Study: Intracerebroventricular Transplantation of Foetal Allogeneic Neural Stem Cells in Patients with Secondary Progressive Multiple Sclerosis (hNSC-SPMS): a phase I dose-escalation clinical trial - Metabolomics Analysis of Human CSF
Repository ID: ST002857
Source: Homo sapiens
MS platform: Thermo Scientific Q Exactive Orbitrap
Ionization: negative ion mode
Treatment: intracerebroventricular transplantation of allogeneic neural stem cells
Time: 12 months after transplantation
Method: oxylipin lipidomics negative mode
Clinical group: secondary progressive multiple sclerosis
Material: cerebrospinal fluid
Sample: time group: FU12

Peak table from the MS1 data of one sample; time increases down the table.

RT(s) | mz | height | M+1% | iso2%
43 | 257.0754 | 2.3e5 | - | -
43 | 350.9007 | 2.2e5 | - | -
43 | 108.9006 | 2.1e5 | - | -
43 | 247.0308 | 2.1e5 | - | -
43 | 186.9406 | 2.1e5 | - | -
43 | 510.6228 | 2.0e5 | - | -
43 | 279.0391 | 1.9e5 | - | -
43 | 618.6399 | 1.8e5 | - | -
43 | 226.9962 | 1.7e5 | - | -
43 | 600.5973 | 1.6e5 | - | -
43 | 734.5563 | 1.6e5 | - | -
43 | 478.7077 | 1.4e5 | - | -
43 | 624.6752 | 3.2e5 | - | -
43 | 564.7190 | 3.1e5 | - | -
43 | 330.9158 | 2.7e5 | - | -
43 | 187.0370 | 2.6e5 | - | -
43 | 450.7993 | 2.5e5 | - | -
43 | 634.6132 | 2.3e5 | - | -
43 | 516.7893 | 2.3e5 | - | -
43 | 728.6431 | 2.0e5 | - | -
43 | 626.6716 | 1.6e5 | - | -
43 | 568.7129 | 1.6e5 | - | -
43 | 622.6782 | 2.9e5 | - | -
43 | 596.6224 | 2.2e5 | - | -
43 | 398.8749 | 2.0e5 | - | -
43 | 700.5590 | 1.7e5 | - | -
43 | 229.0690 | 1.4e5 | - | -
43 | 350.8112 | 1.4e5 | - | -
44 | 195.0503 | 3.2e5 | - | -
44 | 412.8076 | 2.9e5 | - | -
44 | 650.6335 | 2.7e5 | - | -
44 | 340.9164 | 2.5e5 | - | -
44 | 642.6010 | 2.4e5 | - | -
44 | 534.7157 | 2.4e5 | - | -
44 | 400.8720 | 2.0e5 | - | -
44 | 594.6247 | 1.9e5 | - | -
44 | 574.7484 | 1.8e5 | - | -
44 | 704.5985 | 1.7e5 | - | -
44 | 468.7256 | 1.7e5 | - | -
44 | 148.0505 | 1.4e5 | - | -
44 | 238.9314 | 3.2e5 | - | -
44 | 586.6834 | 3.1e5 | - | -
44 | 540.7509 | 3.0e5 | - | -
44 | 598.7096 | 2.8e5 | - | -
44 | 131.0336 | 2.6e5 | - | -
44 | 482.7924 | 2.6e5 | - | -
44 | 130.0398 | 2.5e5 | - | -
44 | 149.0444 | 2.4e5 | - | -
44 | 600.7067 | 2.2e5 | - | -
44 | 658.6652 | 2.2e5 | - | -
44 | 150.0662 | 2.2e5 | - | -
44 | 754.5255 | 2.1e5 | - | -
44 | 538.7535 | 2.1e5 | - | -
44 | 708.5922 | 2.0e5 | - | -
44 | 656.6685 | 2.0e5 | - | -
44 | 416.8017 | 1.9e5 | - | -
44 | 476.7572 | 1.7e5 | - | -
44 | 542.7483 | 1.7e5 | - | -
44 | 306.9192 | 1.5e5 | - | -
44 | 364.8777 | 1.5e5 | - | -
44 | 100.9322 | 1.5e5 | - | -
44 | 213.0488 | 1.5e5 | - | -
44 | 644.6426 | 1.4e5 | - | -
44 | 226.9654 | 1.3e5 | - | -
44 | 358.8430 | 1.3e5 | - | -
44 | 608.7364 | 1.2e5 | - | -
44 | 134.0348 | 1.1e5 | - | -
44 | 282.9580 | 1.1e5 | - | -
44 | 270.9922 | 1.1e5 | - | -
44 | 151.0600 | 3.1e5 | - | -
44 | 480.7951 | 2.7e5 | - | -
44 | 596.7122 | 1.5e5 | - | -
44 | 666.6955 | 1.1e5 | - | -
44 | 240.9286 | 1.1e5 | - | -
44 | 446.8804 | 9.6e4 | - | -
45 | 151.0250 | 2.7e5 | - | -
45 | 254.8381 | 9.1e4 | - | -
45 | 109.0394 | 2.8e5 | - | -
45 | 120.0554 | 2.1e5 | - | -
45 | 199.0185 | 1.7e5 | - | -
45 | 176.8998 | 1.2e5 | - | -
45 | 136.0504 | 1.2e5 | - | -
45 | 124.0504 | 1.1e5 | - | -
45 | 294.8149 | 1.1e5 | - | -
45 | 197.0671 | 7.1e4 | - | -
46 | 207.0504 | 2.2e5 | - | -
46 | 115.0387 | 1.9e5 | - | -
46 | 162.0479 | 9.0e4 | - | -
46 | 187.0969 | 1.7e5 | - | -
46 | 130.9430 | 1.4e5 | - | -
46 | 318.8992 | 9.9e4 | - | -
46 | 312.9008 | 7.4e4 | - | -
46 | 315.8996 | 6.5e4 | - | -
46 | 180.0657 | 1.3e5 | - | -
46 | 355.8925 | 8.0e4 | - | -
46 | 264.9274 | 5.3e4 | - | -
47 | 262.9302 | 9.3e4 | - | -
47 | 171.0056 | 8.0e4 | - | -
47 | 260.9509 | 7.1e4 | - | -
47 | 243.9310 | 6.9e4 | - | -
47 | 141.9177 | 6.4e4 | - | -
47 | 312.7970 | 5.7e4 | - | -
47 | 258.8324 | 5.2e4 | - | -
47 | 187.9778 | 3.7e4 | - | -
47 | 115.9194 | 1.8e5 | - | -
47 | 203.0077 | 5.7e4 | - | -
47 | 252.9013 | 1.6e5 | - | -
47 | 254.8985 | 1.5e5 | - | -
47 | 244.8695 | 8.5e4 | - | -
47 | 316.7910 | 6.4e4 | - | -
47 | 246.8667 | 4.5e4 | - | -
47 | 256.8957 | 4.2e4 | - | -
47 | 230.9494 | 3.9e4 | - | -
47 | 171.9459 | 3.6e4 | - | -
48 | 136.8905 | 3.1e5 | - | -
48 | 167.8333 | 2.3e5 | - | -
48 | 154.8975 | 1.7e5 | - | -
48 | 168.8353 | 1.4e5 | - | -
48 | 135.8936 | 1.0e5 | - | -
48 | 185.9807 | 8.6e4 | - | -
48 | 242.9787 | 7.8e4 | - | -
48 | 177.8591 | 7.2e4 | - | -
48 | 242.8724 | 7.1e4 | - | -
48 | 343.8918 | 5.6e4 | - | -
48 | 224.9059 | 4.7e4 | - | -
48 | 610.5346 | 4.6e4 | - | -
48 | 179.8596 | 4.5e4 | - | -
48 | 356.8996 | 4.3e4 | - | -
48 | 132.8989 | 4.0e4 | - | -
48 | 307.9153 | 3.8e4 | - | -
48 | 182.8559 | 3.3e4 | - | -
48 | 246.8064 | 3.0e5 | 13 | 70
48 | 134.8824 | 2.7e5 | - | -
48 | 155.8646 | 2.6e5 | - | -
48 | 305.9182 | 2.5e5 | - | -
48 | 170.8323 | 2.2e5 | - | -
48 | 244.8092 | 1.9e5 | - | -
48 | 148.8627 | 1.8e5 | - | -
48 | 302.7680 | 1.6e5 | - | -
48 | 339.8975 | 1.5e5 | - | -
48 | 156.8943 | 1.3e5 | - | -
48 | 172.8292 | 1.3e5 | - | -
48 | 341.8947 | 1.2e5 | - | -
48 | 320.7427 | 1.1e5 | - | -
48 | 422.6795 | 9.7e4 | - | -
48 | 420.6825 | 9.7e4 | - | -
48 | 538.5967 | 9.3e4 | - | -
48 | 482.6353 | 9.3e4 | - | -
48 | 478.6409 | 8.7e4 | - | -
48 | 540.5940 | 8.3e4 | - | -
48 | 266.7785 | 6.7e4 | - | -
48 | 614.5297 | 6.5e4 | - | -
48 | 556.5711 | 6.4e4 | - | -
48 | 318.7457 | 6.1e4 | - | -
48 | 136.8621 | 5.3e4 | - | -
48 | 228.9524 | 5.1e4 | - | -
48 | 154.8678 | 4.9e4 | - | -
48 | 234.8406 | 4.8e4 | - | -
48 | 158.8920 | 4.7e4 | - | -
48 | 656.5119 | 4.5e4 | - | -
48 | 126.9023 | 4.3e4 | - | -
48 | 212.0079 | 4.2e4 | - | -
48 | 484.6324 | 4.2e4 | - | -
48 | 186.8499 | 4.1e4 | - | -
48 | 190.8442 | 4.0e4 | - | -
48 | 176.8579 | 3.6e4 | - | -
48 | 304.7652 | 3.1e5 | 11 | 84
48 | 262.7841 | 2.8e5 | - | -
48 | 308.0988 | 2.1e5 | - | -
48 | 255.8221 | 2.0e5 | - | -
48 | 257.8192 | 2.0e5 | - | -
48 | 132.8668 | 1.6e5 | - | -
48 | 308.7594 | 1.3e5 | - | -
48 | 219.8451 | 1.1e5 | - | -
48 | 322.7398 | 9.9e4 | - | -
48 | 180.8587 | 9.8e4 | - | -
48 | 480.6381 | 9.3e4 | - | -
48 | 250.8006 | 9.0e4 | - | -
48 | 438.6567 | 8.7e4 | - | -
48 | 168.8313 | 7.7e4 | - | -
48 | 212.0203 | 7.5e4 | - | -
48 | 188.8471 | 7.1e4 | - | -
48 | 159.8442 | 7.0e4 | - | -
48 | 178.8581 | 6.8e4 | - | -
48 | 552.5767 | 6.6e4 | - | -
48 | 366.7178 | 6.4e4 | - | -
48 | 496.6152 | 6.3e4 | - | -
48 | 612.5321 | 6.2e4 | - | -
48 | 498.6120 | 6.2e4 | - | -
48 | 424.6768 | 5.8e4 | - | -
48 | 494.6178 | 5.8e4 | - | -
48 | 259.8162 | 5.7e4 | - | -
48 | 542.5910 | 5.3e4 | - | -
48 | 598.5533 | 5.3e4 | - | -
48 | 536.5999 | 5.3e4 | - | -
48 | 440.6550 | 5.0e4 | - | -
48 | 174.8386 | 4.8e4 | - | -
48 | 324.7370 | 4.7e4 | - | -
48 | 360.7268 | 4.5e4 | - | -
48 | 404.6863 | 4.1e4 | - | -
48 | 672.4881 | 4.1e4 | - | -
49 | 154.0611 | 2.4e5 | - | -
49 | 217.8657 | 2.4e5 | - | -
49 | 158.8458 | 2.1e5 | - | -
49 | 260.7870 | 1.8e5 | - | -
49 | 264.7811 | 1.8e5 | - | -
49 | 166.8349 | 1.5e5 | - | -
49 | 257.8369 | 1.4e5 | - | -
49 | 219.8627 | 1.4e5 | - | -
49 | 161.8414 | 1.4e5 | - | -
49 | 362.7239 | 1.1e5 | - | -
49 | 364.7207 | 1.1e5 | - | -
49 | 554.5734 | 9.0e4 | - | -
49 | 436.6594 | 8.3e4 | - | -
49 | 169.8334 | 7.8e4 | - | -
49 | 253.8605 | 7.7e4 | - | -
49 | 221.8422 | 6.8e4 | - | -
49 | 197.5161 | 5.8e4 | - | -
49 | 378.7010 | 5.2e4 | - | -
49 | 558.5686 | 5.1e4 | - | -
49 | 195.5242 | 5.1e4 | - | -
49 | 466.8180 | 5.0e4 | - | -
49 | 290.0883 | 4.6e4 | - | -
49 | 161.8489 | 1.7e5 | - | -
49 | 275.9574 | 1.0e5 | - | -
49 | 380.6983 | 5.0e4 | - | -
49 | 171.8305 | 4.7e4 | - | -
49 | 204.8248 | 4.6e4 | - | -
49 | 352.7829 | 3.9e4 | - | -
49 | 366.0572 | 3.4e4 | - | -
49 | 586.7297 | 3.4e4 | - | -
49 | 317.8816 | 1.7e5 | - | -
49 | 163.8459 | 1.6e5 | - | -
49 | 209.8333 | 1.5e5 | - | -
49 | 181.8382 | 1.0e5 | - | -
49 | 198.0976 | 9.3e4 | - | -
49 | 159.8777 | 8.5e4 | - | -
49 | 315.8589 | 8.5e4 | - | -
49 | 196.0962 | 7.8e4 | - | -
49 | 232.9881 | 7.7e4 | - | -
49 | 174.8601 | 5.7e4 | - | -
49 | 146.0448 | 5.3e4 | - | -
49 | 173.1036 | 5.1e4 | - | -
49 | 455.7811 | 4.5e4 | - | -
49 | 524.7773 | 4.5e4 | - | -
49 | 528.7707 | 4.4e4 | - | -
49 | 467.7498 | 4.0e4 | - | -
49 | 338.7149 | 3.9e4 | - | -
49 | 398.6953 | 3.8e4 | - | -
49 | 224.0314 | 3.5e4 | - | -
49 | 224.9792 | 3.3e4 | - | -
50 | 315.8846 | 3.2e5 | - | -
50 | 351.8613 | 1.0e5 | - | -
50 | 353.8584 | 8.1e4 | - | -
50 | 250.9544 | 6.9e4 | - | -
50 | 141.8670 | 6.7e4 | - | -
50 | 280.9113 | 5.6e4 | - | -
50 | 317.8557 | 5.6e4 | - | -
50 | 165.8428 | 5.5e4 | - | -
50 | 292.8276 | 4.7e4 | - | -
50 | 340.7365 | 4.4e4 | - | -
50 | 527.7052 | 3.9e4 | - | -
50 | 143.8640 | 3.9e4 | - | -
50 | 350.7766 | 3.8e4 | - | -
50 | 142.8747 | 3.4e4 | - | -
50 | 100.9979 | 3.4e4 | - | -
50 | 465.7527 | 3.3e4 | - | -
50 | 623.9554 | 3.1e4 | - | -
50 | 336.9112 | 2.8e4 | - | -
50 | 293.8770 | 2.7e4 | - | -
50 | 177.8440 | 3.2e5 | - | -
50 | 526.7737 | 5.4e4 | - | -
50 | 294.8245 | 5.1e4 | - | -
50 | 395.8251 | 4.7e4 | - | -
50 | 525.7085 | 4.4e4 | - | -
50 | 453.7842 | 4.2e4 | - | -
50 | 319.8788 | 3.3e4 | - | -
50 | 243.7903 | 3.0e4 | - | -
50 | 361.8457 | 2.7e4 | - | -
50 | 237.9151 | 8.0e4 | - | -
50 | 241.7932 | 5.2e4 | - | -
50 | 397.8222 | 5.0e4 | - | -
50 | 337.8668 | 4.8e4 | - | -
50 | 375.8141 | 4.0e4 | - | -
50 | 350.7861 | 3.6e4 | - | -
50 | 236.8645 | 3.2e4 | - | -
50 | 185.8937 | 2.9e4 | - | -
50 | 431.7760 | 2.0e4 | - | -
51 | 129.8661 | 1.3e5 | - | -
51 | 123.8766 | 6.4e4 | - | -
51 | 161.8748 | 5.1e4 | - | -
51 | 298.8874 | 3.7e4 | - | -
51 | 176.8834 | 3.0e4 | - | -
51 | 198.8889 | 3.0e4 | - | -
51 | 298.0464 | 2.6e4 | - | -
51 | 157.8620 | 9.6e4 | - | -
51 | 187.8730 | 3.7e4 | - | -
51 | 230.8997 | 3.7e4 | - | -
51 | 189.8700 | 2.4e4 | - | -
52 | 238.9316 | 6.0e4 | - | -
52 | 199.8730 | 5.4e4 | - | -
52 | 159.8591 | 5.2e4 | - | -
52 | 126.8798 | 5.0e4 | - | -
52 | 306.9193 | 4.3e4 | - | -
52 | 587.9788 | 3.4e4 | - | -
52 | 585.9812 | 3.2e4 | - | -
52 | 223.9177 | 2.5e4 | - | -
52 | 132.9663 | 1.5e5 | - | -
52 | 134.9633 | 4.4e4 | - | -
53 | 185.9934 | 2.5e5 | - | -
53 | 267.0738 | 2.0e5 | - | -
53 | 187.0218 | 2.0e5 | - | -
53 | 243.0624 | 1.9e5 | - | -
53 | 119.0338 | 1.8e5 | - | -
53 | 279.0394 | 1.7e5 | - | -
53 | 187.9773 | 1.5e5 | - | -
53 | 133.0495 | 1.5e5 | - | -
53 | 160.0607 | 1.3e5 | - | -
53 | 123.9009 | 1.3e5 | - | -
53 | 103.9189 | 1.2e5 | - | -
53 | 197.0676 | 1.0e5 | - | -
53 | 232.9756 | 9.4e4 | - | -
53 | 293.0551 | 9.3e4 | - | -
53 | 205.0349 | 7.6e4 | - | -
53 | 289.9736 | 6.7e4 | - | -
53 | 457.9408 | 6.5e4 | - | -
53 | 117.0179 | 5.0e4 | - | -
53 | 311.9556 | 4.7e4 | - | -
53 | 169.8986 | 3.9e4 | - | -
53 | 130.0863 | 3.0e5 | - | -
53 | 215.8863 | 2.9e5 | - | -
53 | 276.0856 | 2.9e5 | - | -
53 | 325.0657 | 2.8e5 | - | -
53 | 130.0499 | 2.8e5 | - | -
53 | 180.0660 | 2.7e5 | - | -
53 | 333.9634 | 2.7e5 | - | -
53 | 178.9198 | 2.7e5 | - | -
53 | 129.0182 | 2.7e5 | - | -
53 | 111.0076 | 2.7e5 | - | -
53 | 122.8930 | 2.5e5 | - | -
53 | 243.9681 | 2.4e5 | - | -
53 | 242.0671 | 2.3e5 | - | -
53 | 409.0105 | 2.3e5 | - | -
53 | 222.0301 | 2.2e5 | - | -
53 | 260.0778 | 2.1e5 | - | -
53 | 199.9409 | 2.1e5 | - | -
53 | 240.0491 | 1.9e5 | - | -
53 | 173.0086 | 1.8e5 | - | -
53 | 202.0718 | 1.8e5 | - | -
53 | 258.9969 | 1.7e5 | - | -
53 | 375.0261 | 1.6e5 | - | -
53 | 171.9462 | 1.6e5 | - | -
53 | 230.0129 | 1.6e5 | - | -
53 | 551.1486 | 1.6e5 | 43 | -
53 | 313.0524 | 1.6e5 | - | -
53 | 371.0107 | 1.5e5 | - | -
53 | 203.0139 | 1.5e5 | - | -
53 | 292.9428 | 1.5e5 | - | -
53 | 261.0415 | 1.4e5 | - | -
53 | 257.0759 | 1.3e5 | - | -
53 | 187.0414 | 1.3e5 | - | -
53 | 282.0598 | 1.2e5 | - | -
53 | 173.9619 | 1.2e5 | - | -
53 | 218.1033 | 1.1e5 | - | -
53 | 245.9834 | 1.1e5 | - | -
53 | 180.9168 | 1.1e5 | - | -
53 | 381.0396 | 1.1e5 | - | -
53 | 237.0021 | 9.9e4 | - | -
53 | 466.9693 | 9.1e4 | - | -
53 | 187.9905 | 8.9e4 | - | -
53 | 325.0158 | 8.7e4 | - | -
53 | 440.0595 | 8.6e4 | - | -
53 | 144.0657 | 8.5e4 | - | -
53 | 315.0966 | 8.5e4 | - | -
53 | 111.0188 | 8.4e4 | - | -
53 | 269.0882 | 8.1e4 | - | -
53 | 269.9422 | 7.5e4 | - | -
53 | 208.9830 | 7.5e4 | - | -
53 | 423.0946 | 7.4e4 | - | -
53 | 113.0344 | 7.4e4 | - | -
53 | 142.0500 | 7.2e4 | - | -
53 | 155.9508 | 7.0e4 | - | -
53 | 294.9398 | 6.9e4 | - | -
53 | 438.9983 | 6.9e4 | - | -
53 | 432.9846 | 6.9e4 | - | -
53 | 467.9587 | 6.8e4 | - | -
53 | 306.1385 | 6.8e4 | - | -
53 | 415.9007 | 6.8e4 | - | -
53 | 335.9608 | 6.5e4 | - | -
53 | 235.9736 | 6.5e4 | - | -
53 | 383.0243 | 6.3e4 | - | -
53 | 238.0252 | 6.1e4 | - | -
53 | 303.0338 | 6.0e4 | - | -
53 | 252.9799 | 6.0e4 | - | -
53 | 277.9127 | 5.9e4 | - | -
53 | 423.9330 | 5.8e4 | - | -
53 | 428.9697 | 5.7e4 | - | -
53 | 432.1265 | 5.6e4 | - | -
53 | 269.0260 | 5.5e4 | - | -
53 | 263.0090 | 5.5e4 | - | -
